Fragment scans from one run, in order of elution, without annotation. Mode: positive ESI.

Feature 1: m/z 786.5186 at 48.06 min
Strong: 184.0015 601.5334 768.6047 | Weak: 185.0035 688.7224 726.5286 729.4982

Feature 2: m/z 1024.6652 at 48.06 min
Strong: 264.2650 265.2685 | Weak: 95.9076 149.9580 155.1407 186.8544 204.1548 252.2674 253.2688 282.2746 283.2777 292.2841 324.3083 339.2884 341.0737 463.2152 585.1849 607.8295 674.2037 736.2432 817.3593 860.3264

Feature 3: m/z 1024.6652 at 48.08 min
Strong: 520.6316 538.4064 1006.7679 | Weak: 463.1811 518.6543 519.8894 521.4528 536.5588 700.6206 758.5531 861.2191 862.8667 867.2318 910.7418 930.7311 964.6992 981.5912 988.9840 992.5111 1001.4187 1007.6473 1015.1501

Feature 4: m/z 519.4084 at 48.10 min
Strong: 501.4863 | Weak: 205.0837 263.3214 264.2536 265.2922 355.2277 393.2002 412.2085 431.4193 443.3136 445.1912 447.3409 449.5420 457.4531 459.2250 460.1107 461.2838 469.5497 483.4842 502.3279 504.1938 510.7108

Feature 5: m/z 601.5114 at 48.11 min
Strong: 95.0844 109.0998 121.0996 123.1152 135.1150 313.2695 601.5106 | Weak: 91.0532 93.0688 97.0637 97.1000 107.0842 111.1155 119.0841 133.0995 137.1304 149.1304 161.1303 163.1457 239.2333 265.2493 339.2847

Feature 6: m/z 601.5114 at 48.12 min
Strong: 313.2360 339.2681 | Weak: 245.1422 263.3188 271.2480 289.2408 311.3109 314.2701 319.1756 337.2866 345.3404

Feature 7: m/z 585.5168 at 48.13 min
Strong: 203.1229 269.1854 281.2916 536.1790 | Weak: 131.0356 155.1863 157.1000 171.0975 187.1806 199.1664 201.1516 213.0805 241.1811 263.2634 271.2288 287.1927 299.3644 343.3430 353.3660 421.3897 567.3798 568.4970

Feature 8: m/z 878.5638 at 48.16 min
Strong: 184.1008 366.1804 554.5599 818.6931 819.6798 860.7802 861.7640 | Weak: 323.2761 381.2444 504.7795 604.0286 616.4233 636.6471 665.5638 691.5380 715.4595 718.5156 735.6788 767.2777 791.6544 802.3623 823.1788

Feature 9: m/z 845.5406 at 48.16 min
Strong: 120.9644 184.0704 222.0103 264.2644 265.2678 | Weak: 95.0845 124.0353 124.9979 185.0739 242.0912 252.2621 253.2702 266.2720 282.2780 346.1386 387.7100 410.1073 421.8263 452.8423

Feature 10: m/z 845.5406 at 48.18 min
Strong: 222.0095 265.3062 503.6669 522.5969 586.5626 628.4113 647.5386 661.7955 745.6171 | Weak: 264.3084 502.5594 505.4930 521.7333 531.5168 585.7482 604.5494 625.9127 684.5056 787.6398 811.7637 818.3030 828.5426

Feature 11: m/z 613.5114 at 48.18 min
Strong: 91.0532 95.0844 109.0999 119.0840 327.2850 | Weak: 93.0689 97.0999 105.0686 107.0841 117.0684 121.0998 123.1153 131.0838 133.0992 137.1310 145.0993 171.1142 175.1445 203.1765 253.2487 381.2938 613.5055

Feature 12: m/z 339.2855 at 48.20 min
Strong: 339.2850 | Weak: 93.0688 95.0845 97.0638 97.1001 107.0842 109.0999 111.0792 111.1155 121.0997 123.1154 125.0945 135.1151 139.1100 149.1305 151.1462 153.1254 163.1462 165.1616 177.1616 247.2389 265.2491

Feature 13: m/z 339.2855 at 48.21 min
Strong: 247.2188 265.2293 339.2812 | Weak: 83.0887 95.0508 109.0742 111.1167 121.0468 123.1131 125.1241 135.0841 137.1181 139.0595 149.0623 151.1134 153.0869 163.0884 165.1328 167.1270 177.1443 191.1005 321.2655

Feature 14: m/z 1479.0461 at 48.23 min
Strong: 701.3475 705.7708 774.6866 961.5194 1241.2821 1276.7081 1277.5000 1461.3575 | Weak: 907.6460

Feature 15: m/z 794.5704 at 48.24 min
Strong: 184.1270 735.7460 | Weak: 185.1133 346.0279 394.4470 440.2545 479.9378 509.3094 528.3053 594.5034 609.5169 648.6050 653.7813 706.3712 734.2556 750.5118 753.6794 762.7028 776.5460

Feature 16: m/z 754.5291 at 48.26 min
Strong: 183.9200 | Weak: 185.1162 329.1960 371.0939 381.3492 385.4434 473.3611 567.4832 571.5825 573.5953 614.6978 617.4495 626.5085 665.5438 667.7003 696.7775 705.4916 710.5499 712.8793 718.2631 719.1151 735.6084

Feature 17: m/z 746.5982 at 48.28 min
Strong: 184.0836 686.7856 701.5636 | Weak: 184.9972 387.4384 477.7186 490.9112 517.1483 574.0677 606.4557 691.5771 729.7025

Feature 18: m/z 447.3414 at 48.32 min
Strong: 141.0921 289.0956 | Weak: 85.0908 99.0853 148.9995 307.1977

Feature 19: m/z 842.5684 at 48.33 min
Strong: 184.0284 365.6996 579.5286 657.6306 710.5205 744.5663 755.6509 772.3311 782.6470 784.7626 786.4081 824.5535 | Weak: 264.2549 407.9891 500.4775 583.6809 598.3566 641.3544 724.6324 767.1135 798.4296 809.4528

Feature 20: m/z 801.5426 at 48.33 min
Strong: 184.0678 185.0235 219.1593 461.2760 671.7029 742.5629 781.4279 783.7065 | Weak: 235.2025 285.1848 365.1686 367.1458 459.4232 460.3196 463.5344 533.3141 565.5381 583.3737 618.7007 713.7113 741.4000 784.5170

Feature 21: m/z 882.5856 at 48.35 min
Strong: 514.3249 543.3412 622.5334 623.6677 638.7610 739.6122 743.2712 781.5336 864.1389 864.8335 | Weak: 258.0252 493.1248 497.3277 544.1581 567.3817 625.5270 641.6253 650.8142 738.6322 822.8981 865.6370 866.8877

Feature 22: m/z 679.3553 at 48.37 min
Strong: 184.0967 301.3257 555.5309 588.6107 | Weak: 361.1518 422.2809 507.3529 546.5132 562.5302 587.4040 620.6835 622.4561 662.3616 676.6033

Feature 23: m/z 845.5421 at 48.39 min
Strong: 585.5398 | Weak: 264.3022 265.2689 269.1342 284.2086 502.6106 503.6044 504.5803 520.6429 521.6115 547.2920 559.4651 563.6084 586.2466 601.6355 827.6688

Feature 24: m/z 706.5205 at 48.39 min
Strong: 184.0709 | Weak: 185.0744 186.0751

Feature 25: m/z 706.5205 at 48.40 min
Strong: 184.0009 184.9938 | Weak: 186.0564 482.3840

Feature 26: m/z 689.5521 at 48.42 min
Strong: 265.3164 588.2819 615.6921 658.3772 671.7078 | Weak: 184.0857 351.2570 430.3001 502.6813 510.4326 527.7411 552.4447 557.5771 645.6163

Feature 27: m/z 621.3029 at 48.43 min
Strong: 565.2399 621.3014 | Weak: 147.1150 159.0783 193.0385 213.1610 215.1399 223.0488 241.0591 241.1917 243.1709 271.2020 279.1108 287.1370 297.1209 335.1727 353.1833 377.0864 397.0541 433.1484 453.1167 509.1780

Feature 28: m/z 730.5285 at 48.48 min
Strong: 184.0260 | Weak: 185.0731 511.4684 631.7035 670.4966 672.6469 714.9783

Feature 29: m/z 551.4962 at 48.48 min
Strong: 95.0844 109.0999 239.2337 551.4957 | Weak: 97.1000 111.1156 123.1153 125.1311 137.1307 151.1458 165.1616 221.2230 439.1979 495.2625

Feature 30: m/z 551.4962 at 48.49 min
Strong: 239.2355 | Weak: 123.0847 137.0113 151.1470 165.1660 221.2002 297.2921 439.3149 475.2812 491.4821 495.3327 533.5256

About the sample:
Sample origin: Homo sapiens
Mass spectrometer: LTQ Orbitrap Velos
Study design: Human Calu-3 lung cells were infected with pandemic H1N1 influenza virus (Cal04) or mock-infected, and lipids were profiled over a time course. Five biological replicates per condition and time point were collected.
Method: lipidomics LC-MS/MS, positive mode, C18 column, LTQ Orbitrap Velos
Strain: Calu-3
Material: cultured lung cells, lipid extract
Treatment: mock infection
Time: 48 h
Extract: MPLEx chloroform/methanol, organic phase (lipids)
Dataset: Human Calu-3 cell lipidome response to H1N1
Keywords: omics, lipidomics, H7N9
